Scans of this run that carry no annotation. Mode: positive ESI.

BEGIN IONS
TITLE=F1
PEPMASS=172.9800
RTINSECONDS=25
84.962 100
120.984 27
97.067 23
105.004 21
90.950 19
114.971 19
102.974 18
105.935 18
74.978 17
154.927 15
END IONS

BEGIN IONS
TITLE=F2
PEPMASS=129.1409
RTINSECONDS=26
84.046 100
105.006 69
84.085 42
100.027 25
82.016 23
123.017 20
86.995 17
129.143 16
83.071 16
86.959 14
END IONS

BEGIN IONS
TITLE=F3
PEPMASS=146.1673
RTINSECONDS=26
84.046 100
84.082 32
112.115 24
130.052 9
129.146 7
85.028 7
146.168 6
123.013 6
84.963 5
85.087 5
END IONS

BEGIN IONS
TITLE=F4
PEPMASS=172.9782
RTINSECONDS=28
84.961 100
114.973 36
102.975 28
119.949 23
115.980 22
97.973 21
118.945 20
136.953 16
120.980 15
136.932 15
END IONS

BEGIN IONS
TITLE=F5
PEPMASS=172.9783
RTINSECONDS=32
84.961 100
137.992 16
105.009 15
74.954 15
143.926 14
86.994 14
79.057 13
136.948 13
90.948 10
99.005 10
END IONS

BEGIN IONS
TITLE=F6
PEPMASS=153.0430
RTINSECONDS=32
110.036 100
153.043 40
136.013 36
106.008 21
120.036 21
148.034 16
115.009 15
139.006 13
82.042 12
87.996 12
END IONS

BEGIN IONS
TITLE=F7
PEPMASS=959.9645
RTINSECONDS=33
959.964 100
957.999 34
227.018 22
560.805 14
136.070 13
397.933 12
517.026 11
616.026 11
858.575 10
663.768 10
END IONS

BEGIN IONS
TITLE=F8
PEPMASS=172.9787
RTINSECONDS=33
84.961 100
102.975 19
128.946 16
99.003 14
122.977 14
104.966 11
86.962 10
134.943 10
128.020 9
118.982 9
END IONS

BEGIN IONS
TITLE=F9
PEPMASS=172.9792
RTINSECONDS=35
84.961 100
102.970 40
114.974 18
121.963 16
97.083 15
138.998 15
113.964 15
98.990 14
128.948 13
145.098 13
END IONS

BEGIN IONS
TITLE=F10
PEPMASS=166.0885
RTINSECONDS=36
120.084 100
103.056 42
84.962 30
79.057 21
93.072 16
107.049 12
102.971 11
86.004 10
90.950 8
92.068 8
END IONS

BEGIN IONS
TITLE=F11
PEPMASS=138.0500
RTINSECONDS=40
110.037 100
119.037 57
138.051 46
82.044 33
94.039 33
120.038 26
128.043 11
124.054 10
111.043 9
END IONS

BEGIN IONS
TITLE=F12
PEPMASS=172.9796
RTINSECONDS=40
84.962 100
91.958 21
148.981 18
120.981 17
87.023 15
141.966 14
80.995 13
146.964 13
150.995 12
122.018 12
END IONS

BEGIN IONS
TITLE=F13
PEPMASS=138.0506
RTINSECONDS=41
110.035 100
119.037 67
138.051 35
94.040 18
111.036 18
95.042 12
109.051 12
82.040 11
83.038 11
132.958 10
END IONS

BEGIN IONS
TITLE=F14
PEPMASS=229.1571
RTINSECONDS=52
229.158 100
142.086 61
90.949 39
163.943 36
114.093 32
84.963 29
108.963 29
118.941 23
136.957 23
105.939 22
END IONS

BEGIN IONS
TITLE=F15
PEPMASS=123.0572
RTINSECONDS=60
123.059 100
80.052 59
78.036 18
96.048 11
END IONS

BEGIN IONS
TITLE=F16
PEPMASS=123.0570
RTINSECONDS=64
123.056 100
80.052 59
96.047 24
78.036 11
95.057 8
END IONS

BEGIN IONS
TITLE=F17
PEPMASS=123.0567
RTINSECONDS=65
123.058 100
80.052 73
96.045 39
78.036 17
79.045 5
END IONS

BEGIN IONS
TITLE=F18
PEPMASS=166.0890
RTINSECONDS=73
84.962 100
121.065 14
118.943 13
102.970 10
120.082 9
116.989 9
END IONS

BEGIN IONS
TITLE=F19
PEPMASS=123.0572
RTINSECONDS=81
123.055 100
80.051 95
96.046 16
84.966 6
106.030 5
END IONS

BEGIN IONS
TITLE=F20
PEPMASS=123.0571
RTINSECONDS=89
123.057 100
80.051 81
96.046 28
97.008 6
105.045 4
END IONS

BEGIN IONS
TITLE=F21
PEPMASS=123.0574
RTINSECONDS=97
123.058 100
80.052 54
96.044 18
81.056 16
78.040 13
105.049 9
END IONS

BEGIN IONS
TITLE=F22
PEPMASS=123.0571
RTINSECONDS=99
123.057 100
80.051 98
96.046 33
108.061 7
78.037 6
END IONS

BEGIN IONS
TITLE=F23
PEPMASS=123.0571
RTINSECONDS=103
80.051 100
123.056 80
96.045 25
106.029 13
120.984 7
81.036 6
78.036 5
81.055 4
END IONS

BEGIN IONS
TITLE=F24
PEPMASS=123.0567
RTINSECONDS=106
123.057 100
80.052 51
78.035 21
96.046 15
81.053 5
END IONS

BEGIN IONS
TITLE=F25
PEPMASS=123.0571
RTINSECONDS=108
123.058 100
80.051 80
106.031 18
96.048 14
78.997 10
END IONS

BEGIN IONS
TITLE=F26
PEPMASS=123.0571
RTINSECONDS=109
123.057 100
80.051 53
96.045 23
78.028 6
97.012 5
END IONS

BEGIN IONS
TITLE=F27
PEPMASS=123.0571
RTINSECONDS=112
80.052 100
123.057 67
96.045 18
95.060 7
105.047 6
106.021 5
END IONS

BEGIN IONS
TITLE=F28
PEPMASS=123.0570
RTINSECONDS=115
80.051 100
123.057 99
96.046 41
END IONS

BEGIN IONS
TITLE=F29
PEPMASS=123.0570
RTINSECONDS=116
80.052 100
123.058 99
96.046 19
106.027 5
105.048 5
END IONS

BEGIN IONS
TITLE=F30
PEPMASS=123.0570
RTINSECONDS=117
123.057 100
80.052 95
96.045 11
81.073 5
END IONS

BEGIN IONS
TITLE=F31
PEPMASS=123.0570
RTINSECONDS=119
123.058 100
80.053 86
96.047 26
97.051 5
78.031 5
105.045 4
END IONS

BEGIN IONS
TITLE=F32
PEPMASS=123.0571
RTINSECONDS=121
80.052 100
123.056 74
96.048 31
78.034 5
77.941 5
END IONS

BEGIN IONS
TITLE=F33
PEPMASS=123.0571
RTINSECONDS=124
123.056 100
80.051 90
96.046 22
78.039 8
106.028 5
END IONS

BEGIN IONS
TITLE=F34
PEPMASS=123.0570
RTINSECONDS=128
123.057 100
80.051 74
96.048 25
78.039 8
95.088 5
END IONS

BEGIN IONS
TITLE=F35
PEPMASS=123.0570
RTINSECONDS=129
123.058 100
80.051 76
96.052 13
81.037 12
81.055 8
97.010 4
END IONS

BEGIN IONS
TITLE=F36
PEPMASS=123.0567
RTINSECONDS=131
123.058 100
80.051 69
78.037 21
96.044 14
END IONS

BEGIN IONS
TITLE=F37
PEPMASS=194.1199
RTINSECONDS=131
107.051 100
135.046 66
194.118 42
84.084 20
105.048 9
83.017 8
114.057 8
90.045 7
113.112 7
108.054 7
END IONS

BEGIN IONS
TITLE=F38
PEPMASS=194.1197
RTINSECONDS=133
135.046 100
107.051 58
194.120 45
79.059 11
84.086 9
136.047 8
117.036 6
78.012 5
92.081 5
137.054 5
END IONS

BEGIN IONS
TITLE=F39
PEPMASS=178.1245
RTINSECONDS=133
91.056 100
119.051 44
178.125 33
120.056 10
105.073 6
123.947 5
90.947 5
108.034 5
132.041 5
81.048 4
END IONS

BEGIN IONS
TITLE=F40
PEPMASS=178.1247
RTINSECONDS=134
91.056 100
119.051 43
178.125 33
92.060 7
END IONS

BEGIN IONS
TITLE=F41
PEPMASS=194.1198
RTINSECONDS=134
135.046 100
107.051 75
194.118 21
84.082 10
135.076 8
93.072 6
159.081 6
79.054 6
132.961 6
108.074 5
END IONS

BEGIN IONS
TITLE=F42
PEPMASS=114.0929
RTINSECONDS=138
114.091 100
90.945 38
108.958 20
86.059 13
END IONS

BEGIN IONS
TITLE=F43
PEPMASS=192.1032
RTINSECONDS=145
192.104 100
108.085 23
81.073 17
150.093 14
135.044 13
84.084 7
131.050 7
107.048 7
116.064 6
180.891 6
END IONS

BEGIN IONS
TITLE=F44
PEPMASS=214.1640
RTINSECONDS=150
79.022 100
97.064 28
120.051 23
92.059 21
105.059 21
125.118 19
120.069 17
165.134 17
93.071 15
108.047 15
END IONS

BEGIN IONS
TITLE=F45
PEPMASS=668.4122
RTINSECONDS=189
184.075 100
86.098 33
125.001 27
185.078 6
END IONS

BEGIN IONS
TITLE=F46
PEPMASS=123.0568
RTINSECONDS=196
123.057 100
80.052 77
79.090 15
END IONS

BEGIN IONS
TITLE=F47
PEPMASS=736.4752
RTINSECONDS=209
184.075 100
86.098 21
125.001 20
185.079 6
END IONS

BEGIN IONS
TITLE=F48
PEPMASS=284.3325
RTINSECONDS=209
284.332 100
81.072 11
116.897 10
93.072 7
105.046 7
83.086 7
104.962 6
242.251 6
191.179 5
241.268 4
END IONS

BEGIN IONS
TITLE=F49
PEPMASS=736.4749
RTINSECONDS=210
184.075 100
86.098 22
125.002 21
185.078 6
END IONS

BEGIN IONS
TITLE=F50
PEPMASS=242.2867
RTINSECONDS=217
242.285 100
121.106 20
155.180 15
83.089 12
239.133 5
END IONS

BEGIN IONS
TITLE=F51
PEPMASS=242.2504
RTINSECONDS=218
242.248 100
109.106 9
88.080 8
102.093 8
127.073 7
END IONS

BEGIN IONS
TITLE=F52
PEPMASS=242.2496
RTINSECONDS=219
113.021 100
171.053 100
79.056 97
160.087 91
175.012 91
193.118 82
84.081 67
201.111 67
END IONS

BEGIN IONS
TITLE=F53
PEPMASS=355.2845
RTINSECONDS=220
355.282 100
86.097 28
105.072 22
81.071 20
121.095 18
98.987 17
184.069 17
133.069 16
124.997 15
187.050 14
END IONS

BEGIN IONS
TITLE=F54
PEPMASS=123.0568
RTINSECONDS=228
80.051 100
123.056 71
96.045 46
106.032 14
79.058 10
105.047 7
END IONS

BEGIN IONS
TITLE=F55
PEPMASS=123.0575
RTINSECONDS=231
123.056 100
80.049 30
82.132 9
96.044 4
END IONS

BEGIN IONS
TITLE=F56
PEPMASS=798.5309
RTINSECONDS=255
184.075 100
86.098 21
125.002 15
185.079 6
END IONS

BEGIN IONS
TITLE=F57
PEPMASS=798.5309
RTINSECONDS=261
184.075 100
86.098 25
125.002 19
185.078 6
END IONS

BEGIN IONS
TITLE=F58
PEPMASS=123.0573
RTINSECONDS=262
80.051 100
123.058 76
106.030 8
78.035 7
END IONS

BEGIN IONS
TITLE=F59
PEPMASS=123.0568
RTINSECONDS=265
123.056 100
80.051 37
106.468 6
96.043 5
107.739 5
END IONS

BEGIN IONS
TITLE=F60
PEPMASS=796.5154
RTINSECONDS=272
184.075 100
86.098 23
125.002 17
185.078 6
END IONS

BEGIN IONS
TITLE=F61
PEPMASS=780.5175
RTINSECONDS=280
184.075 100
86.098 23
125.002 17
91.056 6
79.056 5
117.071 5
95.087 4
93.072 4
END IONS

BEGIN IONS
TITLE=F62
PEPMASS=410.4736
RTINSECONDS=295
410.475 100
184.077 11
86.100 9
124.998 6
186.148 4
129.989 4
354.199 3
157.016 3
219.024 3
118.969 3
END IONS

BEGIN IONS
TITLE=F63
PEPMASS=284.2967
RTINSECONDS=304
284.299 100
84.088 15
82.075 6
186.184 6
80.049 6
97.087 6
98.987 5
87.101 5
97.107 5
282.277 4
END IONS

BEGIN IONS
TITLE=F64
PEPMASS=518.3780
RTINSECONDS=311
249.070 100
173.038 29
147.119 23
305.128 20
86.098 16
125.002 14
250.069 10
361.190 10
91.056 9
417.255 9
END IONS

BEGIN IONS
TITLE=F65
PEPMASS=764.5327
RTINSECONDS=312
184.075 100
86.098 24
125.002 22
185.078 8
623.504 5
79.056 5
91.056 5
END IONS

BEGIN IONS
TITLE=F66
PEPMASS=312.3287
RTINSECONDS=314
312.332 100
98.097 21
112.115 10
85.108 9
156.077 9
109.053 8
226.131 7
79.057 6
92.053 6
139.038 6
END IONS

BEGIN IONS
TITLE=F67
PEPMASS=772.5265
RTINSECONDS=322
184.075 100
385.273 32
86.099 24
125.001 21
81.072 17
79.056 13
91.056 13
93.072 13
95.088 8
185.077 6
END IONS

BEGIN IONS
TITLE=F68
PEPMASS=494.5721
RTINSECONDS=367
494.569 100
492.557 12
270.318 3
284.336 2
490.974 2
485.385 2
243.285 2
491.321 1
END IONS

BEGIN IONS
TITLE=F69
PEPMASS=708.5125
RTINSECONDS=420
495.267 100
439.205 91
327.079 85
383.142 70
551.331 46
607.391 33
496.270 28
251.048 28
440.206 25
384.147 20
END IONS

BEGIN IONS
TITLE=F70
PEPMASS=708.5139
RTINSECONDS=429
495.266 100
439.204 91
327.080 79
383.141 78
607.391 48
551.330 42
496.271 28
251.049 25
663.459 22
440.207 22
END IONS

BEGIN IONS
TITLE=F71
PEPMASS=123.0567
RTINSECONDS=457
123.059 100
80.051 78
96.045 36
107.066 22
END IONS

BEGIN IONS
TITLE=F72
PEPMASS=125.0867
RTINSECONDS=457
83.063 100
125.083 45
84.065 21
81.055 16
84.059 16
END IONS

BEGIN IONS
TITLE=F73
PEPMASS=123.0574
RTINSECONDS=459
123.057 100
80.050 87
94.057 18
83.059 14
107.072 12
96.049 11
84.057 10
96.078 5
END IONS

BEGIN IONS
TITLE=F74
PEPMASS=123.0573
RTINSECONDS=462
80.052 100
123.056 74
107.061 38
96.044 19
81.072 18
107.101 6
END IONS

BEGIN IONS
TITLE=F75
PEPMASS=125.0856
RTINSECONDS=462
83.063 100
84.082 38
84.067 32
83.096 11
END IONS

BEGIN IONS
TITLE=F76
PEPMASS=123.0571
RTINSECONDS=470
83.061 100
80.052 94
123.055 38
84.046 30
106.065 18
END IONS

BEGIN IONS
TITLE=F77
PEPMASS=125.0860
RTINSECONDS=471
83.062 100
125.086 95
80.051 35
93.045 28
84.060 28
107.062 19
END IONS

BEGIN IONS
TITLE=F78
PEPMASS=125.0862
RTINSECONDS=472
125.085 100
83.062 99
107.057 19
108.066 17
END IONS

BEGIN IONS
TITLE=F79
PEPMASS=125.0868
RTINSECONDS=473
125.085 100
84.062 40
107.059 28
108.066 19
83.062 18
END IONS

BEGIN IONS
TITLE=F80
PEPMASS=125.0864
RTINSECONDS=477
125.089 100
83.063 85
84.058 56
107.057 5
END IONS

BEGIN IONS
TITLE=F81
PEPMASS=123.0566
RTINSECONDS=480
123.056 100
80.052 32
83.062 27
96.048 18
107.062 17
82.062 10
END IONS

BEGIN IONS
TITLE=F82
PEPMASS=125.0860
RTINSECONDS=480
83.062 100
125.084 85
84.061 30
81.053 28
108.059 28
107.062 22
96.048 15
END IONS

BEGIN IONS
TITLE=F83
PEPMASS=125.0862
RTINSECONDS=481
83.063 100
84.053 27
110.084 22
END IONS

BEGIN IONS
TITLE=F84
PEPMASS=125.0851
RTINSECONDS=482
83.062 100
125.084 77
107.061 32
80.054 19
97.078 19
85.068 17
96.040 6
END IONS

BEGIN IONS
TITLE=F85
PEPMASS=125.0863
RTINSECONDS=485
83.062 100
125.088 94
79.037 9
107.064 8
END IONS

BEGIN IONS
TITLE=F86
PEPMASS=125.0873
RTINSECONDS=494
125.090 100
83.063 63
83.085 24
84.065 21
107.061 20
110.071 19
108.065 18
END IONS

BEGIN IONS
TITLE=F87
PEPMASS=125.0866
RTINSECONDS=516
84.059 100
83.062 99
125.085 95
107.061 75
80.050 48
END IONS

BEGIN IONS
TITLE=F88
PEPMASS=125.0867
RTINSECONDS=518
83.062 100
107.063 58
125.086 47
81.054 25
108.058 17
90.038 15
106.905 12
82.941 12
80.053 11
84.045 10
END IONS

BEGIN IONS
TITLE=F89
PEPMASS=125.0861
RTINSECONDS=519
125.087 100
83.061 81
107.061 51
84.058 34
116.978 22
93.056 15
END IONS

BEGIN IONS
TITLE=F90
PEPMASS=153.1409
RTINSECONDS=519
153.139 100
96.088 18
125.109 17
144.103 11
109.075 9
END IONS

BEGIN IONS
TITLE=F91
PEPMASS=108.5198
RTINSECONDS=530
106.017 100
97.013 59
107.015 15
99.009 11
88.004 9
98.007 7
92.948 6
98.951 5
83.997 5
99.914 4
END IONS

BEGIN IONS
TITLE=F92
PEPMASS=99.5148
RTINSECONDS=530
97.012 100
88.008 16
95.004 15
92.949 14
74.938 11
END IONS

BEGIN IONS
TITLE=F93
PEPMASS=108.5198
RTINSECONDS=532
106.016 100
97.011 71
88.003 24
107.016 15
103.955 12
98.008 11
84.948 10
102.961 9
76.935 7
92.952 6
END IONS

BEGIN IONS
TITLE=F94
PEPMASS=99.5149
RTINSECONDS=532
97.012 100
92.953 24
79.000 18
88.007 17
94.944 17
END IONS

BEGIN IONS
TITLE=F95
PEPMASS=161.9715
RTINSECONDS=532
116.973 100
117.980 45
119.960 31
148.962 14
132.957 14
129.057 14
137.971 14
110.963 12
118.947 12
120.964 12
END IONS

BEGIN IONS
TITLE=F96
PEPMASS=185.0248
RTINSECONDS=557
116.973 100
84.962 91
117.982 71
101.952 33
113.964 25
119.978 21
100.937 20
118.946 18
165.012 18
102.972 17
END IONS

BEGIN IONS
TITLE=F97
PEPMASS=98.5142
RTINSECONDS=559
96.011 100
87.006 80
90.951 24
85.006 14
88.955 12
89.957 8
END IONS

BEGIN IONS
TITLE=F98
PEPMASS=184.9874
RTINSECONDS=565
116.973 100
84.962 85
117.979 56
113.967 50
119.964 50
131.982 34
136.952 29
97.971 27
75.948 26
90.949 25
END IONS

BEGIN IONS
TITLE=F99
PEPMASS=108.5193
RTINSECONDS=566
96.011 100
87.007 85
95.016 35
86.010 34
84.005 29
85.002 15
94.003 14
90.949 14
93.008 12
97.012 12
END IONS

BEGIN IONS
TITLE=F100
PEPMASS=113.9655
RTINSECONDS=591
90.951 100
108.959 40
100.942 16
113.966 13
END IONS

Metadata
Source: Mus musculus
MS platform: maXis
Health: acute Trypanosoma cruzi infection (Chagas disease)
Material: heart tissue
Title: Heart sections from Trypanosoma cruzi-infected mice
